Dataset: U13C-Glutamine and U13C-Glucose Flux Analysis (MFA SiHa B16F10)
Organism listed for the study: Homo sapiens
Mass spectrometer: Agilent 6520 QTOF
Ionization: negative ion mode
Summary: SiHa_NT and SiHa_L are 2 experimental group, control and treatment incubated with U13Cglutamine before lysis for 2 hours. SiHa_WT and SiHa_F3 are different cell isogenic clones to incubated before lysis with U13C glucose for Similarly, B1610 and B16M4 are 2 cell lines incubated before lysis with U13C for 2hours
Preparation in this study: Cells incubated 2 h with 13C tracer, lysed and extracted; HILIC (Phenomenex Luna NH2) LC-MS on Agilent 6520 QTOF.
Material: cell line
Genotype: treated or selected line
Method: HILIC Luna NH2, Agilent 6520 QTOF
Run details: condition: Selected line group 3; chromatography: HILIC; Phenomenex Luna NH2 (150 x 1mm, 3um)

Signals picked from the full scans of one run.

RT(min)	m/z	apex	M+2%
16.20	494.046	1.5e3	-
16.20	220.901	1.4e3	-
16.20	350.090	1.1e3	-
16.21	636.084	3.3e3	-
16.21	563.068	2.9e3	-
16.21	652.053	2.5e3	-
16.21	635.096	2.3e3	-
16.21	306.549	1.9e3	-
16.21	282.030	1.3e3	-
16.21	111.021	1.3e3	-
16.21	658.077	1.1e3	-
16.21	303.538	1.1e3	-
16.23	305.543	3.1e3	-
16.23	820.059	1.9e3	-
16.23	842.046	1.9e3	-
16.23	646.033	1.8e3	-
16.23	146.038	1.1e3	-
16.23	674.042	1.0e3	-
16.23	807.006	1.0e3	-
16.25	666.013	1.7e3	-
16.25	255.112	1.5e3	-
16.25	809.104	1.3e3	-
16.25	248.042	1.2e3	-
16.25	641.100	1.1e3	-
16.25	378.096	1.1e3	-
16.26	592.046	3.2e3	-
16.26	132.030	2.9e3	-
16.26	649.044	2.7e3	-
16.26	306.546	2.0e3	-
16.26	639.091	1.6e3	-
16.26	784.146	1.6e3	-
16.26	655.061	1.5e3	-
16.26	672.029	1.4e3	-
16.26	385.050	1.1e3	-
16.28	636.075	3.6e3	-
16.28	620.112	2.2e3	-
16.28	630.058	1.8e3	-
16.28	533.077	1.7e3	-
16.28	385.043	1.1e3	-
16.28	657.073	1.0e3	-
